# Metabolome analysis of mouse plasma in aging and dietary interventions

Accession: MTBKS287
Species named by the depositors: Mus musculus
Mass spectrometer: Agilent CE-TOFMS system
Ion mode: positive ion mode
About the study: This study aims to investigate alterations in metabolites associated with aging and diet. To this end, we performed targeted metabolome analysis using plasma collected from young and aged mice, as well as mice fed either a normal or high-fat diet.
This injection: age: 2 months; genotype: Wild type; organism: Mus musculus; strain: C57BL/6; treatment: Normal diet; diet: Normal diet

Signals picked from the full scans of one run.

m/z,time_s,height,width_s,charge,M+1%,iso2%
162.990,1637,4.1e3,8,-,-,-
66.766,1637,3.7e3,10,-,-,-
64.016,1637,3.2e3,17,-,-,-
84.962,1637,3.1e3,76,-,-,-
66.249,1638,7.7e3,6,-,-,-
67.446,1638,2.4e3,7,-,-,-
182.033,1639,2.9e3,8,-,-,-
165.014,1639,2.4e3,5,-,-,-
65.822,1640,1.2e4,5,-,-,-
385.290,1640,2.5e3,21,-,-,-
267.228,1640,2.3e3,6,-,-,-
65.995,1641,8.8e3,5,-,-,-
66.568,1641,4.9e3,6,-,-,-
93.053,1641,3.5e3,5,-,-,-
162.995,1642,3.4e3,4,-,-,-
182.038,1642,2.7e3,7,-,-,-
64.020,1642,2.4e3,5,-,-,-
137.032,1643,2.4e3,27,-,-,-
64.980,1643,2.9e3,8,-,-,-
101.012,1643,2.6e3,15,-,-,-
116.986,1644,4.6e3,8,-,-,-
179.029,1644,3.6e3,941,-,-,-
297.238,1645,2.7e3,9,-,-,-
162.990,1645,3.8e3,6,-,-,-
55.037,1646,1.0e4,9,-,-,-
135.024,1646,3.4e3,6,-,-,-
64.951,1646,2.3e3,4,-,-,-
93.050,1647,3.5e3,6,-,-,-
129.029,1647,1.1e4,4,-,-,-
66.258,1649,7.4e3,5,-,-,-
68.019,1649,4.2e3,23,-,-,-
251.073,1649,2.9e3,49,-,-,-
155.031,1649,1.2e4,1603,-,-,-
162.995,1649,3.1e3,5,-,-,-
87.081,1650,2.3e3,6,-,-,-
67.427,1651,2.3e3,5,-,-,-
203.078,1652,2.8e3,180,-,-,-
165.015,1652,2.8e3,10,-,-,-
164.984,1652,2.4e3,10,-,-,-
116.996,1653,5.4e3,10,-,-,-
162.990,1653,4.3e3,23,-,-,-
66.728,1653,4.1e3,7,-,-,-
65.831,1653,1.2e4,6,-,-,-
66.775,1653,3.8e3,7,-,-,-
297.245,1653,2.8e3,21,-,-,-
83.149,1653,2.6e3,11,-,-,-
66.196,1654,1.2e4,11,-,-,-
93.050,1655,3.7e3,12,-,-,-
111.991,1656,2.3e3,9,-,-,-
107.073,1659,3.6e3,28,-,-,-
97.216,1659,2.4e3,9,-,-,-
385.290,1659,2.3e3,5,-,-,-
67.021,1659,3.2e3,6,-,-,-
67.219,1659,2.9e3,6,-,-,-
66.992,1661,3.2e3,6,-,-,-
64.018,1661,3.0e3,28,-,-,-
66.625,1663,4.4e3,5,-,-,-
67.181,1663,3.0e3,3,-,-,-
87.082,1663,2.6e3,13,-,-,-
67.318,1663,2.6e3,7,-,-,-
129.033,1663,1.1e4,9,-,-,-
66.926,1663,3.1e3,8,-,-,-
67.162,1664,3.4e3,7,-,-,-
107.069,1665,3.7e3,8,-,-,-
83.150,1665,2.6e3,5,-,-,-
251.073,1666,2.8e3,47,-,-,-
66.983,1667,3.3e3,9,-,-,-
66.907,1668,3.3e3,4,-,-,-
267.228,1669,2.4e3,10,-,-,-
67.418,1669,2.3e3,7,-,-,-
487.358,1671,3.1e3,61,-,-,-
165.015,1671,2.5e3,7,-,-,-
66.794,1671,3.9e3,6,-,-,-
101.009,1672,2.8e3,27,-,-,-
67.271,1672,2.7e3,5,-,-,-
385.291,1672,2.7e3,34,-,-,-
116.996,1673,4.9e3,8,-,-,-
97.216,1673,2.3e3,5,-,-,-
66.964,1673,3.4e3,9,-,-,-
413.331,1674,3.5e3,6,-,-,-
68.072,1674,2.4e3,7,-,-,-
129.033,1675,1.0e4,8,-,-,-
66.024,1677,8.6e3,11,-,-,-
66.686,1677,4.1e3,3,-,-,-
135.028,1678,3.6e3,11,-,-,-
162.995,1679,4.3e3,18,-,-,-
101.013,1679,2.4e3,3,-,-,-
129.029,1680,1.0e4,5,-,-,-
67.266,1680,2.7e3,9,-,-,-
183.211,1680,2.3e3,22,-,-,-
66.747,1681,3.8e3,7,-,-,-
297.239,1682,3.0e3,23,-,-,-
165.015,1682,2.7e3,3,-,-,-
83.149,1682,2.5e3,20,-,-,-
101.009,1683,2.7e3,22,-,-,-
67.408,1683,2.4e3,6,-,-,-
223.107,1683,2.2e3,6,-,-,-
68.023,1685,3.8e3,5,-,-,-
129.033,1686,1.0e4,47,-,-,-
66.728,1686,4.0e3,12,-,-,-
66.978,1686,3.1e3,10,-,-,-
421.354,1687,2.5e3,1144,-,-,-
135.023,1688,3.9e3,7,-,-,-
116.996,1689,5.3e3,13,-,-,-
66.912,1689,3.4e3,5,-,-,-
69.000,1689,5.1e3,8,-,-,-
162.990,1689,4.3e3,29,-,-,-
67.011,1689,3.0e3,6,-,-,-
97.172,1690,8.0e3,119,-,-,-
93.053,1690,3.6e3,8,-,-,-
67.228,1692,2.8e3,4,-,-,-
66.455,1693,5.3e3,7,-,-,-
166.065,1693,2.2e3,31,-,-,-
67.427,1694,2.4e3,3,-,-,-
107.069,1695,3.5e3,9,-,-,-
87.081,1695,2.6e3,11,-,-,-
66.822,1695,3.7e3,6,-,-,-
97.211,1696,4.4e3,5,-,-,-
68.091,1696,2.6e3,5,-,-,-
107.072,1697,3.5e3,15,-,-,-
67.299,1697,2.6e3,5,-,-,-
83.149,1698,2.7e3,6,-,-,-
87.077,1698,2.3e3,7,-,-,-
67.026,1699,3.3e3,7,-,-,-
64.016,1699,2.5e3,7,-,-,-
66.747,1700,3.9e3,11,-,-,-
385.290,1700,2.3e3,13,-,-,-
267.228,1701,2.4e3,6,-,-,-
129.029,1701,1.0e4,7,-,-,-
66.446,1701,5.7e3,5,-,-,-
311.254,1701,4.8e3,17,-,-,-
93.050,1701,3.6e3,6,-,-,-
297.245,1701,2.6e3,30,-,-,-
93.053,1702,3.5e3,35,-,-,-
64.980,1703,2.5e3,3,-,-,-
67.332,1704,2.5e3,9,-,-,-
68.023,1705,4.1e3,19,-,-,-
165.008,1705,2.6e3,13,-,-,-
203.078,1706,2.7e3,39,-,-,-
125.039,1709,2.8e3,337,-,-,-
297.238,1710,3.1e3,13,-,-,-
107.072,1711,3.2e3,8,-,-,-
385.298,1711,2.4e3,14,-,-,-
64.923,1711,2.3e3,9,-,-,-
116.996,1711,4.7e3,15,-,-,-
60.082,1713,2.4e3,487,-,-,-
487.366,1715,3.3e3,21,-,-,-
66.964,1715,3.3e3,6,-,-,-
66.033,1715,8.4e3,5,-,-,-
66.253,1715,7.4e3,7,-,-,-
66.281,1715,6.8e3,5,-,-,-
51.106,1715,2.3e3,203,-,-,-
67.323,1716,2.4e3,5,-,-,-
64.951,1718,2.3e3,5,-,-,-
107.069,1719,3.5e3,9,-,-,-
68.023,1719,4.1e3,5,-,-,-
66.945,1719,3.3e3,4,-,-,-
129.029,1720,1.1e4,5,-,-,-
66.988,1720,3.2e3,5,-,-,-
147.041,1721,8.1e3,1053,-,-,-
66.371,1721,6.2e3,5,-,-,-
66.230,1721,8.1e3,5,-,-,-
182.033,1721,3.4e3,27,-,-,-
162.995,1723,3.1e3,3,-,-,-
267.234,1723,2.3e3,15,-,-,-
65.916,1723,9.8e3,8,-,-,-
66.455,1723,5.4e3,6,-,-,-
116.997,1723,5.0e3,8,-,-,-
297.239,1723,2.9e3,5,-,-,-
385.291,1723,2.6e3,59,-,-,-
251.073,1724,2.8e3,72,-,-,-
267.228,1726,2.4e3,11,-,-,-
66.587,1727,4.5e3,7,-,-,-
107.072,1727,3.7e3,19,-,-,-
311.260,1728,4.2e3,15,-,-,-
67.162,1728,3.2e3,8,-,-,-
101.009,1728,2.6e3,12,-,-,-
64.018,1729,2.8e3,16,-,-,-
116.991,1729,5.9e3,5,-,-,-
162.990,1729,4.4e3,30,-,-,-
84.962,1729,3.2e3,92,-,-,-
165.008,1729,2.5e3,9,-,-,-
66.851,1731,3.4e3,5,-,-,-
297.239,1731,2.4e3,5,-,-,-
129.029,1731,1.1e4,9,-,-,-
66.029,1731,9.1e3,5,-,-,-
425.213,1732,6.1e3,8,-,-,-
66.521,1732,4.9e3,3,-,-,-
68.071,1732,2.8e3,14,-,-,-
97.211,1732,2.3e3,7,-,-,-
67.219,1733,2.9e3,6,-,-,-
66.709,1735,3.9e3,3,-,-,-
165.015,1736,2.4e3,6,-,-,-
183.211,1736,2.3e3,7,-,-,-
223.102,1737,2.3e3,23,-,-,-
116.986,1737,4.6e3,5,-,-,-
67.021,1738,3.3e3,3,-,-,-
66.465,1739,5.4e3,4,-,-,-
64.017,1739,2.3e3,7,-,-,-
66.160,1740,1.2e4,5,-,-,-
162.995,1741,4.2e3,12,-,-,-
64.980,1741,2.6e3,5,-,-,-
116.996,1742,5.4e3,4,-,-,-
67.521,1742,2.2e3,7,-,-,-
67.171,1743,3.3e3,4,-,-,-
67.209,1745,3.0e3,5,-,-,-
267.234,1745,2.3e3,18,-,-,-
385.298,1745,2.2e3,6,-,-,-
129.029,1746,1.1e4,12,-,-,-
66.841,1747,3.4e3,5,-,-,-
84.077,1747,2.4e3,300,-,-,-
97.172,1748,6.9e3,12,-,-,-
83.149,1748,2.7e3,44,-,-,-
68.020,1749,3.9e3,35,-,-,-
66.926,1749,3.3e3,9,-,-,-
64.020,1749,3.0e3,19,-,-,-
67.370,1751,2.4e3,8,-,-,-
66.314,1752,6.7e3,3,-,-,-
107.069,1752,3.8e3,11,-,-,-
182.038,1753,2.7e3,12,-,-,-
183.211,1753,2.3e3,28,-,-,-
64.932,1754,2.2e3,7,-,-,-
311.260,1755,4.2e3,7,-,-,-
297.245,1755,2.7e3,51,-,-,-
66.465,1756,5.3e3,11,-,-,-
116.996,1756,4.7e3,17,-,-,-
311.254,1756,4.7e3,49,-,-,-
87.080,1756,2.5e3,33,-,-,-
162.995,1757,3.4e3,15,-,-,-
67.266,1759,2.6e3,7,-,-,-
129.029,1760,1.0e4,11,-,-,-
93.050,1760,3.8e3,5,-,-,-
429.319,1760,2.3e3,47,-,-,-
66.181,1761,1.2e4,5,-,-,-
66.615,1761,4.2e3,5,-,-,-
93.053,1761,3.3e3,5,-,-,-
66.841,1761,3.5e3,8,-,-,-
83.149,1761,2.5e3,6,-,-,-
66.634,1762,4.4e3,5,-,-,-
182.033,1763,3.5e3,20,-,-,-
183.216,1763,2.6e3,8,-,-,-
66.592,1764,4.6e3,5,-,-,-
65.813,1765,1.2e4,5,-,-,-
65.869,1765,1.1e4,7,-,-,-
425.212,1765,5.9e3,6,-,-,-
64.019,1766,2.8e3,45,-,-,-
223.107,1766,2.2e3,15,-,-,-
297.245,1767,2.4e3,11,-,-,-
101.013,1768,2.6e3,6,-,-,-
97.173,1769,3.6e3,6,-,-,-
107.073,1769,3.5e3,21,-,-,-
65.902,1771,1.0e4,4,-,-,-
65.958,1771,9.6e3,6,-,-,-
66.352,1771,6.4e3,7,-,-,-
66.596,1771,4.5e3,5,-,-,-
97.171,1771,3.7e3,31,-,-,-
66.024,1772,8.5e3,7,-,-,-
297.238,1773,2.7e3,19,-,-,-
55.037,1774,1.0e4,7,-,-,-
87.080,1774,2.5e3,30,-,-,-
67.408,1776,2.4e3,5,-,-,-
93.050,1777,3.8e3,9,-,-,-
67.214,1778,2.9e3,7,-,-,-
66.314,1779,6.6e3,7,-,-,-
68.017,1779,3.6e3,5,-,-,-
129.033,1779,1.1e4,37,-,-,-
107.072,1779,3.1e3,4,-,-,-
66.710,1780,4.3e3,7,-,-,-
66.733,1780,4.1e3,7,-,-,-
67.242,1780,2.8e3,4,-,-,-
297.245,1780,2.6e3,13,-,-,-
162.990,1781,4.8e3,21,-,-,-
135.028,1781,3.9e3,210,-,-,-
83.149,1781,2.3e3,3,-,-,-
116.996,1781,5.8e3,17,-,-,-
66.474,1781,5.2e3,4,-,-,-
68.020,1781,3.9e3,13,-,-,-
93.053,1781,3.5e3,11,-,-,-
385.290,1781,2.3e3,7,-,-,-
66.024,1782,8.7e3,6,-,-,-
182.038,1782,2.8e3,13,-,-,-
67.332,1782,2.5e3,5,-,-,-
66.182,1783,1.3e4,7,-,-,-
66.667,1785,4.3e3,7,-,-,-
267.234,1786,2.3e3,60,-,-,-
66.168,1787,1.3e4,5,-,-,-
487.366,1787,3.0e3,7,-,-,-
107.072,1789,3.6e3,10,-,-,-
83.149,1789,2.5e3,7,-,-,-
66.436,1790,5.7e3,7,-,-,-
182.032,1790,3.2e3,21,-,-,-
129.029,1791,1.1e4,19,-,-,-
93.053,1791,3.6e3,9,-,-,-
55.037,1793,1.0e4,11,-,-,-
311.254,1793,4.5e3,16,1,27,-
66.286,1794,7.2e3,6,-,-,-
93.050,1794,3.7e3,26,-,-,-
137.032,1795,2.6e3,200,-,-,-
68.022,1796,3.9e3,7,-,-,-
66.160,1797,1.3e4,9,-,-,-
67.162,1799,3.5e3,7,-,-,-
197.229,1800,2.2e3,31,-,-,-
116.996,1801,5.6e3,14,-,-,-
162.990,1801,3.9e3,23,-,-,-
66.785,1801,3.6e3,6,-,-,-
101.009,1801,3.1e3,88,-,-,-
165.008,1801,3.0e3,5,-,-,-
182.038,1801,2.6e3,7,-,-,-
152.047,1801,3.7e3,518,-,-,-
251.073,1801,3.0e3,21,-,-,-
68.019,1802,4.5e3,53,-,-,-
67.238,1803,2.8e3,5,-,-,-
67.214,1804,2.8e3,3,-,-,-
297.239,1804,2.6e3,5,-,-,-
66.319,1805,6.4e3,6,-,-,-
67.257,1805,2.5e3,7,-,-,-
385.298,1806,2.4e3,5,-,-,-
66.427,1807,5.7e3,7,-,-,-
203.078,1807,2.9e3,149,-,-,-
66.738,1807,3.8e3,8,-,-,-
201.112,1807,2.4e3,11,-,-,-
67.436,1807,2.4e3,5,-,-,-
83.149,1808,2.5e3,22,-,-,-
66.709,1809,3.7e3,5,-,-,-
311.260,1811,4.4e3,15,-,-,-
251.073,1811,3.0e3,15,-,-,-
67.512,1811,2.3e3,7,-,-,-
67.285,1812,2.6e3,5,-,-,-
182.038,1812,2.6e3,9,-,-,-
223.102,1812,2.2e3,17,-,-,-
67.237,1813,2.7e3,4,-,-,-
67.399,1813,2.3e3,8,-,-,-
311.254,1815,4.2e3,5,-,-,-
101.012,1815,2.7e3,5,-,-,-
93.053,1815,3.3e3,4,-,-,-
66.964,1815,3.1e3,7,-,-,-
67.342,1815,2.4e3,6,-,-,-
66.277,1816,7.2e3,7,-,-,-
64.018,1817,2.8e3,32,-,-,-
66.160,1817,1.2e4,5,-,-,-
51.106,1817,2.3e3,25,-,-,-
107.069,1818,3.4e3,5,-,-,-
311.254,1819,4.7e3,29,-,-,-
162.995,1820,3.8e3,6,-,-,-
487.366,1820,3.0e3,7,-,-,-
87.080,1820,2.7e3,20,-,-,-
51.106,1820,2.3e3,25,-,-,-
297.245,1821,2.6e3,33,-,-,-
101.012,1822,2.6e3,5,-,-,-
116.996,1823,4.8e3,7,-,-,-
66.606,1823,4.5e3,6,-,-,-
182.033,1823,3.0e3,15,-,-,-
55.037,1825,1.0e4,7,-,-,-
67.375,1825,2.4e3,3,-,-,-
66.437,1826,5.6e3,7,-,-,-
162.990,1826,5.0e3,19,-,-,-
84.962,1826,3.2e3,72,-,-,-
165.008,1826,3.0e3,27,-,-,-
385.290,1826,2.6e3,25,-,-,-
219.054,1827,5.4e3,886,-,-,-
83.149,1827,2.6e3,9,-,-,-
64.961,1827,2.3e3,5,-,-,-
66.521,1828,4.9e3,6,-,-,-
129.029,1829,9.8e3,6,-,-,-
67.200,1829,3.0e3,9,-,-,-
116.986,1830,4.3e3,5,-,-,-
68.071,1831,2.7e3,23,-,-,-
67.238,1831,2.7e3,4,-,-,-
66.559,1832,4.8e3,8,-,-,-
97.172,1833,5.1e3,39,-,-,-
267.234,1833,2.2e3,17,-,-,-
385.298,1835,2.7e3,5,-,-,-
165.015,1835,2.7e3,9,-,-,-
165.008,1836,2.7e3,19,-,-,-
267.228,1837,2.4e3,15,-,-,-
66.160,1839,1.3e4,7,-,-,-
116.996,1839,5.3e3,10,-,-,-
251.073,1839,2.7e3,28,-,-,-
487.365,1839,2.7e3,7,-,-,-
55.037,1839,1.1e4,8,-,-,-
67.025,1839,3.1e3,4,-,-,-
66.945,1839,3.1e3,5,-,-,-
67.451,1840,2.3e3,7,-,-,-
67.162,1841,3.4e3,6,-,-,-
129.033,1841,1.1e4,39,-,-,-
64.979,1841,2.4e3,5,-,-,-
66.926,1842,3.2e3,5,-,-,-
161.059,1843,4.4e3,729,-,-,-
93.053,1843,3.7e3,3,-,-,-
67.209,1843,3.0e3,9,-,-,-
135.023,1843,3.6e3,13,-,-,-
66.832,1845,3.5e3,8,-,-,-
87.077,1845,2.4e3,5,-,-,-
51.105,1845,2.2e3,21,-,-,-
67.304,1847,2.5e3,5,-,-,-
97.173,1848,3.5e3,13,-,-,-
385.291,1848,2.7e3,9,-,-,-
93.050,1849,3.8e3,9,-,-,-
125.039,1850,2.9e3,301,-,-,-
107.073,1851,3.4e3,43,-,-,-
